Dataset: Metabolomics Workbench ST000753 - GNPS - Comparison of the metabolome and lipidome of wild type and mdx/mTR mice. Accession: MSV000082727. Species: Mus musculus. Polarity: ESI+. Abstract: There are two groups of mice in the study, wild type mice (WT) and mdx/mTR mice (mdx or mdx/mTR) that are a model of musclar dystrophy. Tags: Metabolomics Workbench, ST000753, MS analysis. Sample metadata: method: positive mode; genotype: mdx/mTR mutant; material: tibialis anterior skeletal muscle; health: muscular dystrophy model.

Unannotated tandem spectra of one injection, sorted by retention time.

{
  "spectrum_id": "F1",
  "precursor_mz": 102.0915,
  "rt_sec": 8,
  "mz": [60.045, 60.081, 102.088],
  "h": [100, 17, 78]
}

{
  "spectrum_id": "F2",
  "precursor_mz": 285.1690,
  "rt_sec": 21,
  "mz": [71.037, 88.062, 100.038, 142.082, 153.036, 155.027, 177.039, 179.034, 183.111, 184.091, 201.118, 249.137, 267.110, 267.189],
  "h": [29, 24, 10, 42, 12, 13, 72, 100, 10, 15, 11, 10, 19, 16]
}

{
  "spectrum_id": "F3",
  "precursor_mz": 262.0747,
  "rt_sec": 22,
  "mz": [85.029, 112.897, 114.894, 144.104, 145.052, 170.081, 185.959, 187.958, 201.933, 202.053, 203.929, 209.111, 216.068, 262.076],
  "h": [13, 4, 36, 4, 6, 21, 33, 13, 100, 5, 64, 7, 10, 27]
}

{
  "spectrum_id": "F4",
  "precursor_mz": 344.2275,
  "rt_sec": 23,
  "mz": [112.894, 114.892, 185.957, 201.934, 203.932, 207.986, 209.985, 269.948, 283.912, 283.935, 291.197, 327.040, 327.075, 327.207],
  "h": [27, 24, 30, 100, 86, 62, 42, 31, 30, 23, 28, 39, 79, 63]
}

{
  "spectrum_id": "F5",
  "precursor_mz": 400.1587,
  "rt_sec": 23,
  "mz": [136.940, 137.942, 201.934, 203.931, 218.943, 219.944, 235.920, 299.906, 300.943, 301.908, 301.949, 316.923, 317.923, 318.122],
  "h": [76, 26, 82, 100, 31, 31, 17, 21, 23, 62, 63, 14, 36, 18]
}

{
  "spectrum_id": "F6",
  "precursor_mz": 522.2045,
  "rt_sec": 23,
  "mz": [112.894, 145.049, 201.932, 207.987, 218.941, 275.863, 325.105, 325.120, 325.893, 349.939, 357.880, 363.928, 423.900, 461.899],
  "h": [45, 31, 100, 71, 27, 30, 39, 35, 28, 25, 32, 59, 25, 49]
}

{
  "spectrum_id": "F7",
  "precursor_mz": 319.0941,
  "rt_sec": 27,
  "mz": [94.929, 122.924, 136.940, 138.938, 218.942, 220.902, 220.941, 234.916, 236.915, 274.906, 319.098],
  "h": [3, 3, 34, 40, 10, 6, 20, 6, 12, 3, 100]
}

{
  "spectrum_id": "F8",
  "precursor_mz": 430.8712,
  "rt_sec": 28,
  "mz": [136.940, 234.917, 332.894, 430.872],
  "h": [77, 100, 93, 24]
}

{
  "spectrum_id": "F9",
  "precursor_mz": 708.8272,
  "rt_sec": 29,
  "mz": [136.938, 234.918, 316.920, 332.813, 332.894, 414.910, 430.875, 453.161, 512.781, 512.867, 528.828, 610.844, 610.882, 648.793],
  "h": [15, 29, 49, 11, 52, 30, 14, 29, 14, 46, 15, 100, 22, 26]
}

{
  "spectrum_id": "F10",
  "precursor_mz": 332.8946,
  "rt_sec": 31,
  "mz": [136.939, 234.916, 332.895],
  "h": [100, 100, 39]
}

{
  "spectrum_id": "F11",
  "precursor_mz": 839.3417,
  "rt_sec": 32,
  "mz": [425.136, 453.167, 839.342],
  "h": [50, 100, 14]
}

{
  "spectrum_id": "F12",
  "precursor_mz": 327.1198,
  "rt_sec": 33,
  "mz": [98.985, 153.072, 174.992, 215.015, 215.031, 245.101, 251.000, 251.051, 291.228, 295.195, 309.179, 309.219, 309.238, 327.123],
  "h": [60, 5, 33, 3, 4, 3, 37, 4, 5, 5, 3, 3, 5, 100]
}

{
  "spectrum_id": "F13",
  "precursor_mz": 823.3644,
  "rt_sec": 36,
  "mz": [409.162, 437.193, 453.167, 823.362],
  "h": [24, 100, 16, 49]
}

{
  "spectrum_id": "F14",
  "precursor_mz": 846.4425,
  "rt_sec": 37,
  "mz": [119.085, 135.080, 281.138, 415.210, 432.237, 846.440],
  "h": [12, 5, 11, 100, 54, 21]
}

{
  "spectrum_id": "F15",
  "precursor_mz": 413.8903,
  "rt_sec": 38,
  "mz": [88.115, 100.112, 119.086, 135.083],
  "h": [100, 10, 44, 47]
}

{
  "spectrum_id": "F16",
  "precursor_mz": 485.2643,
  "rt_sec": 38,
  "mz": [71.063, 283.173, 485.263],
  "h": [28, 1, 100]
}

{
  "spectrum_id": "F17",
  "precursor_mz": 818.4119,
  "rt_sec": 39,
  "mz": [119.086, 281.140, 387.182, 404.209, 415.212, 432.240, 818.414],
  "h": [8, 5, 25, 12, 100, 58, 43]
}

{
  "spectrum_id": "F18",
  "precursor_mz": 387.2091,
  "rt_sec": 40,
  "mz": [105.070, 121.065, 175.014, 231.079, 275.068, 331.130],
  "h": [29, 6, 31, 5, 10, 100]
}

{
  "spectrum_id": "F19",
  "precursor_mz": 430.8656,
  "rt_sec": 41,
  "mz": [119.087, 120.088, 133.064, 135.081, 147.071, 263.134, 279.113, 281.136, 295.113, 297.132, 413.189, 414.205, 415.206, 430.867],
  "h": [33, 4, 64, 8, 6, 5, 19, 11, 7, 64, 22, 8, 100, 8]
}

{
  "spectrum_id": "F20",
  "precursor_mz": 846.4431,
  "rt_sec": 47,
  "mz": [119.086, 281.139, 415.212, 432.238, 846.442],
  "h": [9, 8, 100, 33, 16]
}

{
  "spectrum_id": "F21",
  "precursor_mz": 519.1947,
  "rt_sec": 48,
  "mz": [416.217, 437.193, 459.175, 519.196],
  "h": [8, 100, 16, 30]
}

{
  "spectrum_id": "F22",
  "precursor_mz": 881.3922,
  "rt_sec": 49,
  "mz": [453.167, 467.183, 881.392],
  "h": [22, 100, 29]
}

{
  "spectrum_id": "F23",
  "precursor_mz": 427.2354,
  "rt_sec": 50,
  "mz": [59.063, 283.176, 409.336, 410.326, 427.230],
  "h": [18, 1, 1, 2, 100]
}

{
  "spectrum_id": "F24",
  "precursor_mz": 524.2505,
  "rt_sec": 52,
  "mz": [331.131, 387.191, 395.103, 433.157, 451.164, 507.229],
  "h": [9, 6, 16, 6, 100, 8]
}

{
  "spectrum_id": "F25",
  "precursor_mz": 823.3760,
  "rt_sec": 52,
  "mz": [407.183, 408.183, 409.170, 409.230, 409.271, 437.193, 438.196, 439.199, 453.165, 454.174, 455.171, 823.380],
  "h": [10, 14, 48, 8, 4, 100, 18, 11, 24, 9, 17, 90]
}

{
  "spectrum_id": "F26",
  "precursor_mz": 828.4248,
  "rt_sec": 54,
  "mz": [119.086, 263.128, 397.202, 414.227, 415.211, 432.236, 437.192, 438.195, 828.432],
  "h": [12, 15, 94, 100, 54, 34, 7, 6, 72]
}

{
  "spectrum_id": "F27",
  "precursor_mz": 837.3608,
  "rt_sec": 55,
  "mz": [422.210, 423.157, 453.167, 495.218, 652.537, 837.368],
  "h": [5, 65, 100, 9, 10, 37]
}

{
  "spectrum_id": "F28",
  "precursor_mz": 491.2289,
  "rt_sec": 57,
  "mz": [59.063, 237.186, 283.082, 326.902, 365.135, 388.188, 409.167, 429.156, 432.208, 447.194, 491.231],
  "h": [16, 1, 2, 1, 1, 1, 2, 1, 1, 1, 100]
}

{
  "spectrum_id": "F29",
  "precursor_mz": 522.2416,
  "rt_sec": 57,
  "mz": [260.989, 337.022, 385.163, 393.086, 449.148, 505.226, 522.243],
  "h": [4, 9, 5, 35, 100, 28, 34]
}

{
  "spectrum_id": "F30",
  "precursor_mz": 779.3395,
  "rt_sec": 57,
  "mz": [365.135, 437.191, 779.343],
  "h": [68, 100, 37]
}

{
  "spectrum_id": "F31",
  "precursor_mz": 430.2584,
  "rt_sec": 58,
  "mz": [88.113, 115.075, 133.064, 251.129, 279.123, 413.212, 430.259],
  "h": [96, 11, 14, 5, 9, 37, 100]
}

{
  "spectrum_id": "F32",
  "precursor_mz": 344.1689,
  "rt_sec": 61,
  "mz": [98.987, 105.033, 106.037, 163.075, 164.078, 215.028, 277.214, 295.228, 309.242, 327.010, 327.079, 327.209, 327.248, 344.167],
  "h": [7, 14, 10, 52, 50, 11, 12, 39, 16, 13, 100, 10, 18, 15]
}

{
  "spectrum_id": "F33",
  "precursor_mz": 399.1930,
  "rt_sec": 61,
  "mz": [59.062, 85.030, 119.087, 199.073, 220.121, 227.045, 235.152, 265.138, 287.072, 299.164, 317.119, 338.965, 339.171, 343.129],
  "h": [7, 15, 46, 11, 7, 14, 7, 9, 11, 22, 31, 14, 7, 100]
}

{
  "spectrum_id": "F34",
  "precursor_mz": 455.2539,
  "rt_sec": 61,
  "mz": [59.063, 119.084, 143.119, 283.282, 395.143, 455.249],
  "h": [21, 1, 1, 1, 1, 100]
}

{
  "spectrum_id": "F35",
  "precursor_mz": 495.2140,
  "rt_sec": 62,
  "mz": [184.073, 185.076, 435.148, 435.178, 477.312, 495.212],
  "h": [12, 3, 1, 1, 1, 100]
}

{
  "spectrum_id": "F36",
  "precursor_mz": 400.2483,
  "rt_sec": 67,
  "mz": [85.030, 88.113, 133.065, 187.111, 199.072, 200.078, 233.116, 299.162, 300.163, 337.180, 351.253, 365.308, 383.181, 400.250],
  "h": [3, 74, 8, 7, 7, 4, 12, 6, 10, 7, 5, 6, 5, 100]
}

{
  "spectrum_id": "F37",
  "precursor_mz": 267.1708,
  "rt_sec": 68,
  "mz": [98.984, 155.047, 211.106, 267.174],
  "h": [100, 28, 32, 65]
}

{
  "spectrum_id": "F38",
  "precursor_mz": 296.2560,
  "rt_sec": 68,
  "mz": [149.023, 205.084, 279.160, 296.256],
  "h": [100, 19, 26, 17]
}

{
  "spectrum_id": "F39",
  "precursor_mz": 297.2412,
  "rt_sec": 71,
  "mz": [57.073, 122.030, 149.023, 150.026, 205.087, 206.089, 261.258, 265.215, 279.232, 280.162],
  "h": [4, 4, 100, 90, 11, 26, 5, 12, 20, 50]
}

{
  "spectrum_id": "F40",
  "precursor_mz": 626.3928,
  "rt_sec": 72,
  "mz": [184.073, 568.339, 626.392],
  "h": [29, 100, 18]
}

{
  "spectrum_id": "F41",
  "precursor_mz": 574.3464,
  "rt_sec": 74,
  "mz": [149.022, 184.074, 205.085, 279.160, 296.193, 296.250, 385.269, 385.285, 391.278, 515.278, 558.289, 574.350],
  "h": [14, 2, 16, 42, 2, 3, 3, 3, 8, 21, 2, 100]
}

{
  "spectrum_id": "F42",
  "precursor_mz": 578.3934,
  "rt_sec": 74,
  "mz": [184.072, 451.164, 520.339, 578.391],
  "h": [32, 4, 100, 19]
}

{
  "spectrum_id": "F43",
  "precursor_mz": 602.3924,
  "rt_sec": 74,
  "mz": [184.072, 526.331, 544.339, 602.388],
  "h": [28, 4, 100, 18]
}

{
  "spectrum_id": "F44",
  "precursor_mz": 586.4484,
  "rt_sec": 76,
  "mz": [89.060, 133.085, 177.109, 177.125, 308.288, 415.257, 512.171, 525.173, 526.300, 528.300, 569.418, 569.442, 582.298, 586.451],
  "h": [3, 5, 2, 1, 1, 17, 1, 1, 1, 1, 5, 5, 1, 100]
}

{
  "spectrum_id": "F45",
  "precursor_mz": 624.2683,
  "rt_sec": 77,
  "mz": [367.197, 483.250, 503.186, 542.322, 564.241, 624.266],
  "h": [5, 7, 100, 21, 48, 12]
}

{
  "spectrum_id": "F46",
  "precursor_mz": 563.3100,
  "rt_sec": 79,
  "mz": [104.104, 133.147, 240.102, 285.169, 415.160, 455.191, 481.201, 503.268, 533.764, 546.256, 563.310],
  "h": [3, 5, 23, 21, 3, 6, 9, 13, 10, 20, 100]
}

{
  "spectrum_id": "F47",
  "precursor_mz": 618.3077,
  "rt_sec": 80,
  "mz": [104.108, 319.197, 435.256, 439.190, 455.173, 455.197, 499.218, 502.262, 513.245, 542.325, 558.291, 559.161, 559.245, 618.307],
  "h": [2, 3, 1, 1, 1, 3, 2, 4, 1, 1, 10, 1, 3, 100]
}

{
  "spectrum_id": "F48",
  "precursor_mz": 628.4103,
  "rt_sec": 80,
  "mz": [184.072, 570.355, 628.406],
  "h": [22, 100, 18]
}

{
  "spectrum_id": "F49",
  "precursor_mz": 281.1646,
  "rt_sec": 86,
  "mz": [149.023, 150.026, 151.028, 206.092, 207.092, 281.165],
  "h": [56, 82, 100, 10, 20, 37]
}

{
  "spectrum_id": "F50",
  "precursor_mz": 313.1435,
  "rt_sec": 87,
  "mz": [91.055, 149.022, 205.085, 212.128, 239.064, 253.189, 253.213, 271.945, 281.214, 295.229, 313.147],
  "h": [82, 100, 39, 6, 5, 4, 5, 8, 9, 7, 57]
}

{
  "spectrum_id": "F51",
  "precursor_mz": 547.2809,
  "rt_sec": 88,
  "mz": [59.063, 119.086, 184.073, 185.075, 529.351, 530.384, 547.281],
  "h": [9, 6, 100, 23, 10, 12, 86]
}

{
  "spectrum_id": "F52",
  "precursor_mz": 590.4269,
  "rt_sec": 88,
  "mz": [133.084, 146.980, 177.111, 209.117, 247.205, 291.231, 407.254, 447.253, 529.388, 531.250, 573.274, 573.398, 588.541, 590.421],
  "h": [3, 2, 2, 1, 2, 3, 4, 2, 1, 12, 1, 19, 1, 100]
}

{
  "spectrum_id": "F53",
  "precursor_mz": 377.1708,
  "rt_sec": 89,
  "mz": [159.120, 217.051, 256.963, 261.045, 296.228, 317.181, 318.179, 342.271, 360.251, 377.172],
  "h": [7, 5, 18, 7, 3, 55, 4, 4, 3, 100]
}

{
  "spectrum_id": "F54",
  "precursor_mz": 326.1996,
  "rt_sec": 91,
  "mz": [59.056, 88.117, 133.104, 183.100, 267.166, 285.167, 294.251, 308.262, 309.161, 309.202, 309.217, 309.238, 309.265, 326.198],
  "h": [12, 10, 9, 26, 100, 71, 18, 11, 11, 8, 10, 34, 8, 47]
}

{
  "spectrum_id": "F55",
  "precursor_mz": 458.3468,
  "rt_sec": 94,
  "mz": [121.068, 133.085, 247.195, 291.231, 315.177, 400.342, 441.226, 441.322, 458.350],
  "h": [5, 5, 5, 6, 24, 100, 5, 53, 74]
}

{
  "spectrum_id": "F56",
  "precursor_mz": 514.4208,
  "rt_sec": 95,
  "mz": [89.061, 90.064, 133.086, 134.089, 135.092, 177.111, 178.118, 327.199, 328.205, 329.205, 367.207, 497.302, 497.389, 514.421],
  "h": [3, 2, 7, 2, 2, 2, 2, 6, 13, 15, 2, 2, 7, 100]
}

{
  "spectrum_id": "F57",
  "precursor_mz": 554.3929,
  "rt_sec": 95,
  "mz": [184.072, 478.327, 496.339, 554.393],
  "h": [13, 7, 100, 14]
}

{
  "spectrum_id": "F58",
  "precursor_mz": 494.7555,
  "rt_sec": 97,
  "mz": [88.113, 184.074, 192.957, 284.161, 313.268, 345.149, 463.755, 464.276, 473.295],
  "h": [74, 100, 27, 66, 17, 55, 21, 42, 21]
}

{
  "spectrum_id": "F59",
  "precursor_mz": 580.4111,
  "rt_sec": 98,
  "mz": [184.073, 301.143, 302.145, 522.356],
  "h": [48, 5, 5, 100]
}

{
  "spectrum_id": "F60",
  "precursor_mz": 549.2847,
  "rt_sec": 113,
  "mz": [59.063, 104.110, 119.086, 120.088, 125.001, 184.073, 185.076, 398.201, 489.259, 490.245, 491.238, 531.361, 532.276, 549.292],
  "h": [8, 2, 4, 1, 1, 15, 4, 1, 1, 5, 1, 2, 18, 100]
}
